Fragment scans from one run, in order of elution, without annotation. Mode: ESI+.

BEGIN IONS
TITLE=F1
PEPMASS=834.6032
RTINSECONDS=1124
834.5948 100
775.5272 25
146.9862 21
651.5240 19
778.6249 18
575.2659 16
651.7624 15
93.0662 15
553.6549 14
280.2626 14
END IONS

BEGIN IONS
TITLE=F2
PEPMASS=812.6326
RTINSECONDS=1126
812.6287 100
184.0715 20
124.9948 13
104.1021 8
628.5700 4
185.0773 4
86.0946 3
98.9784 3
283.0143 2
795.6627 2
END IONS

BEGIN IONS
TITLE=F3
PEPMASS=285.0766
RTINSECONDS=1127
285.0792 100
121.0965 4
114.0117 4
138.0106 4
144.0457 4
97.0979 4
117.0549 3
207.9186 3
118.0630 3
260.0970 3
END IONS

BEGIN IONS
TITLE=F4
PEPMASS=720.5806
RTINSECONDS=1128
720.5837 100
718.5029 56
125.0027 13
611.3157 8
717.4863 8
424.0796 8
87.0902 7
184.0944 7
678.0193 7
365.9862 6
END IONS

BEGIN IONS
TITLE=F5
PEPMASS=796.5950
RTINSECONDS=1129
796.6005 100
788.6009 25
91.0487 16
288.9609 16
498.7823 16
382.0252 14
124.9980 13
285.9780 12
499.1592 12
104.1024 12
END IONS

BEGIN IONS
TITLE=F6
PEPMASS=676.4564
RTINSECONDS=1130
676.4531 100
674.4379 39
125.0052 14
184.0683 10
456.9821 8
473.2588 7
105.0294 7
308.1291 7
577.0299 7
366.2527 7
END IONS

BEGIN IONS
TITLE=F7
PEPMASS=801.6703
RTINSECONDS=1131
591.3376 100
283.9864 83
564.4437 81
757.1883 79
554.7799 73
125.0063 63
784.5983 62
627.2505 60
690.1360 60
663.4587 59
END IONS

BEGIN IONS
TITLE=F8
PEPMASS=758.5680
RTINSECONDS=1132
758.5653 100
756.5482 19
124.9990 9
184.0746 5
104.1016 3
98.9800 2
86.0920 1
754.9012 1
547.3451 1
756.2670 1
END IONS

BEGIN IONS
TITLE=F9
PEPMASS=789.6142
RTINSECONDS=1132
651.5295 100
789.6119 94
652.5331 29
105.0670 11
184.0710 11
310.3151 6
341.3159 6
124.9892 6
527.7660 5
514.0587 5
END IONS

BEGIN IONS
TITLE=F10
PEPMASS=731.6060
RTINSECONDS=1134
731.6038 100
729.6058 18
713.5682 9
609.6391 7
594.3055 6
105.0973 6
617.2035 6
339.2798 6
728.5327 6
337.2549 5
END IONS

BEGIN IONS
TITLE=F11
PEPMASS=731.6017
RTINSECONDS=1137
731.6002 100
98.9772 14
729.5854 13
104.0940 7
653.6730 7
652.8608 7
124.9967 6
696.6609 6
728.5364 6
331.8498 6
END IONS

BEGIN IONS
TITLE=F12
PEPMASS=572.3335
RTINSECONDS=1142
572.3372 100
373.2209 13
104.0965 12
93.0670 11
352.2050 10
550.9897 10
102.0818 10
282.9377 9
285.0788 9
291.1872 9
END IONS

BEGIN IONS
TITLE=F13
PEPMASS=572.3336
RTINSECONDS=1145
124.9951 100
314.2556 45
313.2668 45
102.0941 41
107.0863 40
478.3192 39
184.0728 35
292.0326 35
359.1575 34
422.1561 33
END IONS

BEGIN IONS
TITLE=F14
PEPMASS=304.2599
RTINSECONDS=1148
269.2196 100
175.1483 84
117.0644 71
282.2712 66
123.1122 59
288.2358 54
END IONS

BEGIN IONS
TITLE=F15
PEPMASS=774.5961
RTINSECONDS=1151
385.0957 100
502.3242 94
328.3001 92
321.2458 77
311.9747 73
641.5054 71
453.0164 69
635.1985 62
719.4225 62
119.0830 60
END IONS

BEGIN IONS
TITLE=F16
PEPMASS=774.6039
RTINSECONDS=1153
774.5977 100
767.5646 9
124.9912 9
640.1242 8
184.0616 7
360.1607 7
484.2845 6
760.5038 6
735.2635 6
656.4213 6
END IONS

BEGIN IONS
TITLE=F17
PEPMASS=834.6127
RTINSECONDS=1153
834.6171 100
814.6361 36
648.1239 24
109.1018 23
612.6039 21
793.6525 21
283.9887 21
578.2020 19
773.4341 18
317.0050 17
END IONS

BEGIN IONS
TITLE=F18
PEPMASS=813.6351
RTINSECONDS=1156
813.6260 100
184.0736 25
758.5638 16
98.9854 7
502.3251 6
765.2815 5
125.0041 5
534.6457 4
104.0952 4
393.2527 4
END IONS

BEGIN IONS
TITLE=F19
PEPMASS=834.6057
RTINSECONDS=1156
834.5941 100
652.5286 15
776.5014 15
654.6055 8
630.5659 8
651.5591 8
775.5090 6
262.2578 6
169.0864 5
702.4413 5
END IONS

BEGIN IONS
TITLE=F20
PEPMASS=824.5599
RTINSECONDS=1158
824.5579 100
766.4781 16
765.4656 11
546.7251 9
767.5172 9
808.6478 8
529.3797 7
600.3284 7
277.2206 6
146.9791 6
END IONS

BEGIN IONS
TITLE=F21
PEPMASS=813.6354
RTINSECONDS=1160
813.6313 100
184.0696 16
124.9972 15
756.5413 11
758.5671 6
502.3290 6
772.4467 6
379.6841 6
143.0228 5
806.5372 5
END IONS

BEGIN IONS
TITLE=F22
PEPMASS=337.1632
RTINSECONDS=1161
337.1641 100
335.1524 66
114.9654 20
333.1353 16
319.2121 15
157.0129 14
140.9863 14
166.9981 13
257.8682 13
149.0154 13
END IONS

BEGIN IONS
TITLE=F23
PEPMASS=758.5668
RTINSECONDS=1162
758.5663 100
756.5498 32
184.0760 7
124.9974 5
98.9798 1
104.1010 1
756.9223 1
END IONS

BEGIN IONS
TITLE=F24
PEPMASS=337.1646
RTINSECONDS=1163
116.9856 100
295.0820 41
180.9875 36
131.0030 32
140.9899 32
263.1285 32
279.0778 32
128.9811 31
108.0813 30
169.9879 30
END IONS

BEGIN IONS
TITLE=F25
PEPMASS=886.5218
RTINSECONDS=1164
284.9986 100
385.1492 93
743.4512 71
270.9995 66
438.1787 64
305.9853 63
642.4289 63
268.9932 61
282.0221 61
500.2102 59
END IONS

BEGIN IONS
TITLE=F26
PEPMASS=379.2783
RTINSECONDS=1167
379.2766 100
337.1621 10
296.1084 6
317.3189 5
339.2912 5
339.1653 5
316.1266 4
332.1717 4
82.8818 4
363.3087 3
END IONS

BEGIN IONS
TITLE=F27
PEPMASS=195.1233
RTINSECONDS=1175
107.0659 100
77.1537 33
END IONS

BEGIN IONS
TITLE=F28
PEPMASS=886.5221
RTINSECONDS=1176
102.0837 100
733.3594 57
604.5729 55
786.0347 55
609.2839 51
330.1406 49
285.9655 45
774.5787 43
592.2413 41
871.5299 39
END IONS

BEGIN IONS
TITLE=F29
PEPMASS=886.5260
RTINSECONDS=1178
267.9964 100
870.5278 40
283.9864 35
288.0239 35
593.2781 34
305.9780 30
551.2606 30
93.0679 28
286.0133 28
365.3174 27
END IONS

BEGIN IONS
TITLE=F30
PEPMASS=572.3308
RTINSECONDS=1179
572.3230 100
124.9982 21
313.2680 18
502.2032 12
507.4941 9
507.9780 9
378.9244 8
498.0547 8
545.7434 8
361.2524 7
END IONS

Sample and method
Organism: Homo sapiens
Acquired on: micrOTOF-Q II
Study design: Hospitalized patients with moderate or severe COVID-19 were enrolled in a randomized trial of chloroquine plus placebo versus chloroquine plus colchicine. Blood samples were profiled by LC-MS metabolomics to describe the clinical profile and systemic inflammation.
Preparation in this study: Venous blood extracted with acetonitrile-methanol (1:1); reverse phase C18 LC, electrospray positive mode on a micrOTOF-Q II.
Material: blood
Clinical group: COVID-19 (SARS-CoV-2), hospitalized
Method: reverse phase C18, ESI positive, micrOTOF-Q II
Extract: acetonitrile-methanol (1:1)
Dataset: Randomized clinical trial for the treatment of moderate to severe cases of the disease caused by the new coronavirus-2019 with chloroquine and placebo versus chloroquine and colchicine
